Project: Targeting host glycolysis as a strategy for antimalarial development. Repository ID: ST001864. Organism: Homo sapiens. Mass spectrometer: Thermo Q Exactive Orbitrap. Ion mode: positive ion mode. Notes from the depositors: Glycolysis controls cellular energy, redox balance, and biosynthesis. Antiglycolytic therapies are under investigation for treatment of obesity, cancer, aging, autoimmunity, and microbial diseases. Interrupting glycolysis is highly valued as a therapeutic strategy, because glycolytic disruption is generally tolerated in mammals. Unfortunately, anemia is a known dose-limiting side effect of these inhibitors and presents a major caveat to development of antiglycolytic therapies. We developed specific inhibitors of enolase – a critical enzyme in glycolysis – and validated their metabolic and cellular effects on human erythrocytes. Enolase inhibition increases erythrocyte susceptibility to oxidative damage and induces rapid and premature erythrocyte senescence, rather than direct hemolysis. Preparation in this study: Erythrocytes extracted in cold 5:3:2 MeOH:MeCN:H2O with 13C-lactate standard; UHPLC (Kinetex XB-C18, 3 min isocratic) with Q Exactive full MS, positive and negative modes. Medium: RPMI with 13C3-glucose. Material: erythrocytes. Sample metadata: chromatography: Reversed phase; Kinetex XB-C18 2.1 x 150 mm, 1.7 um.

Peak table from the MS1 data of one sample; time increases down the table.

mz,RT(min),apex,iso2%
129.055,0.07,7.6e4,-
108.914,0.10,4.4e4,-
297.083,0.10,4.0e4,-
239.107,0.11,4.0e4,-
90.948,0.12,4.4e4,-
210.933,0.12,3.8e4,-
100.080,0.13,8.9e4,-
179.143,0.13,4.5e4,-
103.059,0.13,4.0e4,-
131.114,0.16,5.3e4,-
162.055,0.16,4.5e4,-
301.141,0.18,2.1e5,-
149.017,0.18,5.1e4,-
185.129,0.18,4.2e4,-
165.066,0.18,4.0e4,-
324.217,0.19,5.9e4,-
67.055,0.20,4.7e4,-
186.906,0.21,4.5e4,-
251.164,0.21,4.3e4,-
91.058,0.21,3.8e4,-
100.080,0.22,7.2e4,-
181.097,0.22,5.1e4,-
140.115,0.22,4.9e4,-
69.035,0.22,4.0e4,-
217.954,0.25,4.6e4,-
140.046,0.25,4.5e4,-
209.922,0.26,4.8e4,-
151.087,0.26,4.6e4,-
129.054,0.27,6.1e4,-
150.092,0.29,4.4e4,-
220.118,0.30,2.6e5,-
142.098,0.30,5.2e4,-
126.078,0.30,4.4e4,-
74.063,0.31,7.5e4,-
204.967,0.34,4.7e4,-
129.054,0.36,7.3e4,-
155.118,0.36,5.1e4,-
67.055,0.36,4.7e4,-
236.957,0.36,4.4e4,-
103.076,0.36,4.1e4,-
71.086,0.37,5.8e4,-
97.077,0.37,4.8e4,-
74.063,0.38,6.4e4,-
108.914,0.38,4.6e4,-
141.055,0.40,5.0e4,-
170.958,0.40,4.5e4,-
329.005,0.42,5.7e4,-
152.115,0.42,5.0e4,-
133.086,0.42,4.9e4,-
151.148,0.42,4.6e4,-
223.169,0.43,6.2e4,-
86.033,0.43,5.1e4,-
371.316,0.43,4.9e4,-
286.958,0.43,4.6e4,-
144.138,0.43,4.3e4,-
169.061,0.43,4.3e4,-
120.048,0.44,4.2e4,-
115.070,0.44,4.2e4,-
120.045,0.47,4.8e4,-
150.055,0.47,4.2e4,-
195.994,0.48,5.2e4,-
162.055,0.48,4.9e4,-
284.961,0.48,4.3e4,-
159.102,0.48,4.2e4,-
77.071,0.49,4.7e4,-
142.098,0.51,4.5e4,-
120.981,0.51,4.4e4,-
131.123,0.52,5.1e4,-
191.180,0.52,4.5e4,-
239.106,0.53,5.3e4,-
186.076,0.53,4.0e4,-
111.985,0.54,4.5e4,-
134.060,0.54,4.1e4,-
329.005,0.58,5.1e4,-
79.028,0.60,8.0e4,-
110.021,0.60,5.7e4,-
122.020,0.60,4.4e4,-
157.061,0.63,5.2e4,-
129.054,0.65,7.7e4,-
131.114,0.65,5.0e4,-
140.115,0.66,4.8e4,-
120.045,0.66,4.7e4,-
150.055,0.66,4.5e4,-
122.097,0.67,6.6e4,-
131.123,0.67,5.8e4,-
193.144,0.67,5.5e4,-
171.102,0.71,8.7e4,-
355.070,0.71,7.3e4,-
108.914,0.71,7.2e4,-
100.080,0.71,7.1e4,-
229.216,0.71,6.4e4,-
131.071,0.71,5.4e4,-
140.951,0.72,1.6e5,-
201.009,0.72,1.6e5,-
308.091,0.72,6.9e4,-
102.064,0.72,6.8e4,-
131.123,0.72,6.0e4,-
67.055,0.72,5.9e4,-
173.117,0.72,5.2e4,-
141.055,0.72,4.9e4,-
75.058,0.72,4.6e4,-
349.054,0.73,4.8e4,-
116.090,0.74,5.6e4,-
142.098,0.74,5.4e4,-
140.996,0.75,1.2e5,-
117.935,0.75,9.9e4,-
257.248,0.75,7.7e4,-
122.020,0.75,7.2e4,-
157.086,0.75,5.5e4,-
187.133,0.75,5.1e4,-
172.977,0.76,2.2e5,-
153.956,0.76,2.2e5,-
145.955,0.76,1.1e5,-
89.941,0.76,1.0e5,-
120.024,0.78,7.0e4,-
103.051,0.78,5.0e4,-
239.106,0.78,4.8e4,-
286.958,0.78,4.4e4,-
193.930,0.79,6.7e4,-
85.041,0.79,5.5e4,-
105.071,0.79,4.7e4,-
97.077,0.79,4.6e4,-
100.014,0.80,6.9e4,-
192.959,0.80,5.6e4,-
156.066,0.80,5.6e4,-
158.003,0.80,5.5e4,-
218.984,0.80,5.3e4,-
181.097,0.80,4.7e4,-
133.975,0.81,1.2e5,-
210.933,0.81,1.1e5,-
170.081,0.81,5.6e4,-
236.957,0.82,7.0e4,-
131.114,0.82,4.9e4,-
183.077,0.83,6.0e4,-
139.982,0.84,2.9e5,-
112.019,0.84,1.9e5,-
117.960,0.84,1.4e5,-
156.991,0.84,1.2e5,-
238.928,0.84,1.2e5,-
223.944,0.84,1.2e5,-
204.967,0.84,1.1e5,-
118.968,0.84,1.1e5,-
126.972,0.84,8.9e4,-
136.105,0.84,8.5e4,-
144.982,0.84,7.1e4,-
236.939,0.84,6.5e4,-
213.147,0.84,5.6e4,-
241.216,0.84,5.3e4,-
165.983,0.84,5.2e4,-
174.977,0.84,5.2e4,-
157.061,0.84,4.8e4,-
141.984,0.85,1.6e5,-
79.027,0.85,1.1e5,-
258.887,0.85,8.6e4,-
108.518,0.85,8.0e4,-
217.003,0.85,7.3e4,-
125.964,0.85,6.0e4,-
195.994,0.85,5.8e4,-
158.986,0.85,5.2e4,-
165.128,0.85,4.8e4,-
79.025,0.87,2.1e5,-
202.988,0.88,7.8e4,-
146.982,0.88,6.7e4,-
129.952,0.89,6.1e4,-
195.949,0.90,1.7e5,-
142.967,0.90,7.8e4,-
186.981,0.91,2.4e5,-
90.948,0.91,1.1e5,-
98.962,0.91,1.0e5,-
184.961,0.91,8.7e4,-
156.966,0.92,2.7e5,-
116.967,0.92,1.5e5,-
126.956,0.92,1.4e5,-
163.965,0.92,1.4e5,-
318.592,0.92,1.3e5,-
181.951,0.92,1.1e5,-
140.962,0.92,9.9e4,-
397.988,0.92,9.6e4,-
159.962,0.92,9.4e4,-
112.967,0.92,8.6e4,-
118.943,0.92,8.2e4,-
72.938,0.92,7.4e4,-
293.855,0.92,7.3e4,-
100.014,0.92,7.2e4,-
155.975,0.92,7.0e4,-
79.055,0.92,5.6e4,-
101.029,0.93,2.7e5,-
94.545,0.93,2.6e5,-
341.409,0.93,1.3e5,-
111.969,0.93,9.9e4,-
251.829,0.96,2.5e5,-
97.512,0.96,2.3e5,-
182.033,0.96,1.9e5,-
90.508,0.96,1.0e5,-
181.988,0.96,9.3e4,-
163.045,0.97,2.9e5,-
207.986,0.97,2.4e5,-
203.007,0.97,2.2e5,-
109.020,0.97,1.6e5,-
79.520,0.97,1.4e5,-
